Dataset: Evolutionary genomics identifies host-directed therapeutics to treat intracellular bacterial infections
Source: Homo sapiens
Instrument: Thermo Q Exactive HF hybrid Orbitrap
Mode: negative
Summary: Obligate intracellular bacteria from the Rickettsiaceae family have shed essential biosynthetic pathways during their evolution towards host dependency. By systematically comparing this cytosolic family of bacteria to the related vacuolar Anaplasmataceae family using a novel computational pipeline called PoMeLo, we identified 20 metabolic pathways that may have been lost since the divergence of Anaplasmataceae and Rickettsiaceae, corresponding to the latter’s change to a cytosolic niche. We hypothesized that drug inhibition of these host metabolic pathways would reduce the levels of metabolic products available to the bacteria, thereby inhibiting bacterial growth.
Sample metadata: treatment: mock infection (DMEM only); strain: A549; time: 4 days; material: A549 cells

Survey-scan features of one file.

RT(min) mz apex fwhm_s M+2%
3.14 462.2901 7.8e5 2 -
3.17 956.1217 4.6e5 2 -
3.17 448.3102 2.4e5 2 -
3.18 389.2677 7.6e5 3 -
3.18 639.5420 6.5e5 2 -
3.18 375.2520 2.9e5 2 -
3.18 403.2521 2.3e5 2 -
3.18 492.3158 1.9e5 3 -
3.18 392.2422 1.8e5 2 -
3.19 690.1837 8.2e5 2 -
3.19 471.2707 2.9e5 3 29
3.19 457.2555 2.0e5 5 -
3.19 640.3999 1.9e5 2 -
3.19 512.2868 2.6e5 2 -
3.19 524.3234 2.1e5 2 -
3.20 467.3208 1.1e6 2 -
3.20 242.1761 9.0e5 2 -
3.20 365.3060 1.8e5 2 -
3.21 634.2973 9.9e5 2 -
3.22 451.3100 9.2e5 2 -
3.22 544.3865 1.8e5 3 -
3.22 386.3277 1.7e5 2 -
3.23 580.3629 4.6e5 3 -
3.24 378.2761 9.1e5 50 -
3.24 478.3305 6.2e5 2 -
3.25 446.3313 1.2e6 3 -
3.25 439.3221 5.8e5 3 -
3.25 432.3157 2.1e5 2 -
3.25 610.4102 5.2e5 2 -
3.25 636.4252 3.6e5 2 -
3.25 596.3945 3.2e5 2 -
3.25 622.4100 2.8e5 2 -
3.27 606.3790 5.6e5 5 -
3.27 684.2938 3.3e5 2 -
3.27 373.2959 2.5e5 3 -
3.28 970.1377 3.1e5 2 -
3.28 524.1529 2.5e5 2 -
3.28 469.2661 2.0e5 20 -
3.29 666.2532 3.0e5 2 -
3.30 441.2506 5.6e5 3 -
3.30 393.2845 2.8e5 16 -
3.30 417.2059 1.8e5 2 -
3.31 381.2290 5.3e5 3 -
3.31 427.2342 4.2e5 2 -
3.31 297.2799 2.4e5 7 -
3.31 467.3381 1.1e6 3 -
3.31 453.3227 5.8e5 3 -
3.31 443.2938 5.1e5 3 35
3.31 309.2708 1.8e5 3 -
3.32 345.2801 5.3e5 2 -
3.32 355.3220 4.5e5 4 -
3.33 383.2959 1.7e6 2 -
3.33 901.5483 4.6e5 3 -
3.33 899.5036 3.6e5 3 -
3.33 422.3645 2.2e5 2 -
3.33 296.2677 4.5e5 5 -
3.33 498.3627 2.3e5 3 -
3.34 746.2460 2.3e5 2 -
3.34 399.3116 1.9e5 4 -
3.34 379.3222 1.7e5 3 -
3.35 734.2912 3.1e5 2 -
3.37 381.3377 5.0e5 7 -
3.38 534.3571 1.3e6 4 7
3.38 984.1530 5.6e5 2 -
3.38 497.2872 2.2e5 3 -
3.39 415.2835 5.5e5 2 -
3.39 665.5587 4.5e5 2 30
3.39 401.2675 2.7e5 2 -
3.39 416.2856 2.5e5 2 -
3.39 429.2679 2.3e5 2 -
3.40 901.5478 3.6e5 3 15
3.40 763.4575 2.7e5 4 -
3.40 509.3309 2.4e5 2 -
3.40 429.3375 5.4e5 3 -
3.41 590.2402 4.6e5 2 -
3.41 479.3747 3.9e5 2 -
3.41 369.3011 2.4e5 8 -
3.41 559.3479 1.8e5 18 -
3.41 409.2448 1.7e5 19 -
3.42 594.4152 6.4e5 2 -
3.42 423.3847 5.0e5 3 -
3.42 580.3991 4.2e5 2 -
3.42 562.3524 3.8e5 3 -
3.42 445.2605 2.1e5 21 -
3.44 778.5615 3.8e5 2 17
3.44 460.3471 3.5e5 3 -
3.44 951.5462 2.0e5 4 -
3.45 321.2799 1.2e6 3 -
3.45 560.3726 5.6e5 2 -
3.45 764.5463 2.5e5 3 -
3.45 806.5573 4.0e5 3 -
3.45 792.5413 2.6e5 4 -
3.45 701.2542 1.8e5 4 -
3.46 443.3381 4.3e5 6 -
3.46 743.2646 2.7e5 2 -
3.46 768.4841 2.6e5 3 -
3.46 486.3623 1.7e5 3 -
3.47 596.4308 4.5e5 3 -
3.47 582.4152 3.7e5 2 -
3.47 680.2686 3.4e5 3 -
3.47 534.1928 2.2e5 2 -
3.48 403.3066 6.7e5 4 48
3.48 490.3576 2.5e5 2 -
3.48 477.3587 1.5e6 2 -
3.48 899.5317 4.9e5 5 -
3.48 901.5459 4.5e5 4 -
3.48 313.0784 4.1e5 2 -
3.48 463.3441 4.0e5 3 -
3.48 393.2782 3.8e5 2 -
3.48 397.3323 3.8e5 2 -
3.48 525.4160 2.4e5 2 -
3.48 798.4922 1.9e5 1 -
3.49 490.3210 1.4e6 2 -
3.49 633.3438 7.5e5 38 -
3.49 433.2547 7.3e5 4 -
3.49 528.3906 6.5e5 2 -
3.49 717.2489 6.1e5 3 -
3.49 481.3311 6.0e5 4 38
3.49 701.6100 5.9e5 2 -
3.49 529.2734 4.9e5 4 -
3.49 309.1733 4.1e5 5 -
3.49 507.3751 3.9e5 4 -
3.49 297.1529 3.8e5 3 -
3.49 577.3240 3.1e5 3 -
3.49 425.2758 2.9e5 3 -
3.49 338.1974 2.1e5 3 -
3.50 447.2706 1.6e6 3 -
3.50 351.2515 1.4e6 3 -
3.50 265.1479 1.4e6 4 -
3.50 574.3493 1.3e6 3 -
3.50 464.3303 1.2e6 4 -
3.50 589.5183 1.2e6 3 -
3.50 729.6268 1.1e6 3 -
3.50 687.5795 9.6e5 3 -
3.50 311.1686 8.5e5 9 -
3.50 325.1843 7.8e5 12 -
3.50 676.3925 6.8e5 3 -
3.50 776.5092 6.6e5 6 -
3.50 339.1999 5.8e5 4 -
3.50 826.5260 5.1e5 3 -
3.50 561.3039 5.0e5 3 -
3.50 310.2025 4.5e5 3 -
3.50 512.2446 3.8e5 3 -
3.50 493.3676 3.5e5 2 -
3.50 576.4632 3.5e5 3 -
3.50 753.5239 3.3e5 3 -
3.50 672.4162 3.2e5 2 -
3.50 292.1917 3.0e5 4 -
3.50 648.3719 2.8e5 4 -
3.50 353.2001 2.8e5 5 -
3.50 375.2753 2.6e5 5 -
3.50 657.5063 2.5e5 3 -
3.50 617.3656 1.9e5 4 -
3.50 311.1859 1.8e5 3 -
3.50 508.3496 1.6e6 11 -
3.50 359.2957 1.2e6 3 -
3.50 671.5217 1.1e6 3 -
3.50 379.2522 1.1e6 3 -
3.50 329.2698 1.0e6 2 -
3.50 730.6292 8.4e5 3 -
3.50 466.3023 8.0e5 4 -
3.50 358.1513 7.7e5 3 -
3.50 301.7926 6.8e5 2 -
3.50 586.3272 6.7e5 3 -
3.50 560.3333 6.5e5 3 -
3.50 441.2532 6.3e5 3 -
3.50 419.3197 6.2e5 5 -
3.50 221.1543 6.0e5 3 -
3.50 383.1893 5.9e5 3 -
3.50 298.1299 5.7e5 3 -
3.50 369.3371 4.5e5 3 -
3.50 344.1355 4.0e5 4 -
3.50 657.5860 3.7e5 3 -
3.50 352.2127 3.5e5 4 -
3.50 312.1718 3.4e5 3 -
3.50 625.5048 2.9e5 3 -
3.50 835.5178 2.9e5 3 -
3.50 439.2836 2.8e5 3 -
3.50 383.3167 2.5e5 7 -
3.50 356.1716 2.2e5 3 -
3.50 582.4017 2.2e5 3 -
3.50 457.2292 2.1e5 4 -
3.50 606.3242 1.9e5 5 -
3.51 236.1050 6.5e5 4 -
3.51 998.1671 6.2e5 2 -
3.51 433.3353 6.0e5 6 -
3.51 472.2404 4.3e5 31 -
3.51 544.2804 4.1e5 4 -
3.51 515.2579 3.8e5 4 -
3.51 297.2432 3.8e5 5 -
3.51 379.3218 3.7e5 2 -
3.51 839.4887 3.4e5 5 -
3.51 933.5370 3.2e5 3 -
3.51 437.3998 2.8e5 2 -
3.51 287.9944 2.8e5 5 -
3.51 381.2418 2.7e5 3 -
3.52 441.3374 1.1e6 3 -
3.52 301.7880 5.6e5 4 -
3.52 681.5679 2.1e5 6 -
3.52 903.5617 9.5e5 4 21
3.54 490.3574 2.9e5 2 -
3.54 476.3416 2.7e5 3 -
3.54 301.7945 2.0e5 6 -
3.54 951.5453 1.8e5 4 -
3.55 518.3619 3.3e5 4 -
3.55 540.3181 3.0e5 3 -
3.55 445.2600 1.7e5 6 -
3.56 802.5255 3.1e5 8 -
3.56 469.2662 1.9e5 5 -
3.57 713.5954 1.7e5 4 -
3.57 789.4729 1.5e6 3 14
3.57 641.5553 5.9e5 3 -
3.57 790.5620 3.3e5 7 -
3.57 405.2678 3.0e5 5 -
3.57 473.2853 2.8e5 6 -
3.58 762.5089 2.7e5 3 -
3.58 494.3314 2.2e5 3 -
3.58 459.2708 1.7e5 3 -
3.59 803.4734 2.2e5 2 -
3.60 469.3535 2.0e5 3 -
3.60 715.4564 5.1e5 5 -
3.60 347.2957 2.2e5 3 -
3.60 460.3469 1.7e5 2 -
3.61 903.5612 6.4e5 3 -
3.61 842.5932 2.2e5 3 -
3.62 792.5775 1.0e6 3 12
3.62 901.5468 9.7e5 5 -
3.62 778.5614 5.8e5 3 24
3.62 1326.7535 2.8e5 2 37
3.63 815.4887 1.3e6 3 -
3.65 927.5383 1.2e6 4 15
3.65 691.4567 1.0e6 5 -
3.65 950.4780 4.7e5 4 -
3.65 463.2654 4.7e5 3 -
3.65 694.2847 4.4e5 2 -
3.65 1012.1836 4.3e5 3 -
3.65 507.3762 3.7e5 4 -
3.65 923.4635 2.9e5 4 -
3.65 963.4800 2.7e5 2 -
3.65 736.4933 2.1e5 2 -
3.65 316.1042 1.8e5 4 -
3.65 774.2775 7.3e5 3 -
3.65 933.4924 5.9e5 3 29
3.65 757.2800 5.7e5 2 -
3.65 1015.4947 2.6e5 3 -
3.65 356.1717 2.1e5 3 -
3.66 608.3940 9.3e5 3 -
3.66 738.5095 8.7e5 3 -
3.66 1029.5103 4.3e5 4 30
3.66 301.7877 2.7e5 5 -
3.66 630.3723 2.6e5 3 -
3.67 500.3783 1.7e6 3 -
3.67 1123.6753 6.3e5 3 -
3.67 562.3068 1.8e5 10 -
3.67 389.3062 3.2e5 2 -
3.68 688.4936 2.1e5 6 -
3.69 297.2798 5.4e5 5 -
3.69 874.4951 4.7e5 5 -
3.70 552.1844 1.2e6 2 -
3.70 741.4724 7.5e5 8 -
3.70 301.7941 4.5e5 3 -
3.70 1352.7686 3.3e5 3 45
3.71 283.2569 2.2e5 3 -
3.72 689.2170 2.9e5 3 -
3.72 955.4942 2.6e5 5 -
3.73 903.5622 1.3e6 3 23
3.73 873.4914 7.7e5 6 -
3.73 301.7887 3.8e5 2 -
3.73 859.4761 2.9e5 4 -
3.73 673.4821 2.3e5 17 -
3.73 673.2229 2.1e5 2 -
3.73 1149.6912 6.6e5 3 26
3.73 792.5385 3.1e5 7 -
3.73 714.5098 1.7e5 3 -
3.75 690.4730 2.9e5 3 -
3.76 506.3611 5.1e5 3 -
3.76 423.3272 3.5e5 3 -
3.76 424.3799 2.2e5 3 -
3.76 638.4409 1.9e5 3 -
3.76 799.4761 2.2e5 7 -
3.77 806.5939 3.2e5 4 -
3.77 373.3112 2.3e5 3 -
3.78 923.5087 2.3e5 3 -
3.78 446.3493 1.9e5 8 -
3.78 411.3270 1.8e5 4 -
3.79 664.4573 8.2e5 4 -
3.79 902.4814 2.2e5 5 -
3.79 401.3272 1.9e5 3 -
3.79 297.2798 9.8e5 3 -
3.79 650.4413 6.0e5 4 -
3.79 818.5948 3.2e5 3 -
3.79 885.4918 2.4e5 5 -
3.79 967.4951 2.2e5 4 -
3.80 826.5253 2.7e5 4 -
3.80 981.5108 2.4e5 4 -
3.81 899.5066 1.4e6 5 11
3.81 729.2851 4.9e5 3 -
3.81 1026.1986 3.8e5 2 -
3.81 726.3104 2.2e5 3 -
3.81 779.4725 7.5e5 3 13
3.81 301.7911 4.5e5 3 -
3.81 879.5055 2.4e5 7 -
3.81 830.4950 2.3e5 6 -
3.82 618.2714 5.6e5 3 -
3.83 1340.7710 1.9e5 3 -
3.84 829.4915 5.5e5 6 -
3.84 745.2802 3.9e5 3 -
3.84 764.5248 2.4e5 7 -
3.85 705.5206 7.0e5 3 -
3.85 323.2955 5.0e5 4 -
3.85 708.3002 5.0e5 2 -
3.85 691.5047 4.9e5 3 -
3.85 780.5189 1.8e5 2 -
3.85 644.3916 1.7e5 4 -
3.86 593.4067 1.6e6 3 -
3.86 610.3969 1.2e6 3 -
3.86 583.3777 1.1e6 3 32
3.86 690.4726 6.6e5 4 -
3.86 771.2957 6.0e5 3 -
3.86 676.4568 4.3e5 4 -
3.86 495.4422 2.2e5 4 -
3.87 590.4071 6.4e5 3 -
3.87 325.3112 2.9e5 7 -
3.87 1137.6919 2.8e5 4 -
3.87 717.2489 2.4e5 3 -
3.87 409.3688 1.8e5 11 -
3.87 887.4935 3.9e5 4 -
3.87 825.4914 2.5e5 8 -
3.87 792.5783 2.1e5 5 -
3.87 283.2569 1.9e5 5 -
3.88 488.3783 4.7e5 3 -
3.88 397.3323 4.2e5 11 -
3.88 802.3089 3.6e5 3 -
3.89 949.5228 6.2e5 4 20
3.89 1031.5257 1.9e5 4 -
3.89 704.4524 8.4e5 6 -
3.89 675.3907 8.4e5 36 -
3.89 935.5079 1.9e5 3 86
3.89 766.5281 1.8e5 3 -
3.90 518.3524 8.3e5 3 -
3.90 794.5934 2.1e5 4 -
3.90 648.3716 1.9e5 13 -
3.92 925.5226 5.4e5 4 -
3.92 562.2248 4.2e5 3 -
3.92 1169.7175 2.8e5 3 -
3.92 310.2024 2.3e5 11 -
3.92 677.3917 2.1e5 17 -
3.92 587.3296 2.1e5 25 -
3.92 691.4570 3.6e5 6 -
3.92 901.5482 2.5e5 4 -
3.93 588.4043 4.3e5 4 -
3.94 625.4157 5.0e5 3 -
3.94 818.5938 4.9e5 5 -
3.94 804.5778 2.8e5 4 -
3.94 905.5201 2.1e5 7 -
3.94 646.3120 1.8e5 3 -
3.95 717.5202 1.3e6 3 13
3.95 726.2660 1.0e6 3 -
3.95 641.4112 5.2e5 3 -
3.95 740.5241 3.0e5 4 -
3.95 301.7963 2.7e5 2 -
3.95 851.5069 2.4e5 7 -
3.95 731.4858 4.5e5 6 18
3.95 425.3639 2.7e5 3 -
3.97 465.4314 5.0e5 3 -
3.97 806.5558 3.8e5 4 29
3.97 568.3495 3.4e5 3 -
3.97 708.4836 3.1e5 4 -
3.97 792.5411 2.2e5 3 -
3.97 738.5100 1.9e5 5 -
3.98 693.4725 9.2e5 3 18
3.98 820.6093 7.6e5 4 21
3.98 806.5936 4.5e5 4 -
3.98 349.3112 4.3e5 3 -
3.98 1040.2158 3.7e5 3 -
3.98 504.3736 2.4e5 3 -
3.98 913.5091 2.0e5 6 -
3.99 1167.7037 2.9e5 3 -
3.99 339.3269 2.1e5 15 -
3.99 646.4901 1.9e5 3 -
4.00 875.5066 7.5e5 3 -
4.00 834.5877 4.5e5 3 -
4.00 820.5710 3.1e5 3 -
4.00 559.3473 3.0e5 31 -
4.00 861.4911 2.7e5 3 -
4.00 919.5566 2.3e5 3 -
4.00 957.5110 1.9e5 3 -
4.00 1516.8386 2.4e5 3 -
4.00 787.9282 2.0e5 2 -
4.00 802.5259 1.9e5 5 -
4.00 457.3536 1.7e5 2 -
4.01 624.4622 8.3e5 3 -
4.01 610.4460 6.6e5 3 -
4.01 471.3691 2.8e5 4 -
4.01 800.5099 2.1e5 2 -
4.02 730.4683 1.3e6 10 -
4.02 781.5042 4.3e5 7 -
4.02 903.5651 3.9e5 3 -
4.02 878.4812 1.9e5 4 -
4.03 780.4832 3.7e5 5 -
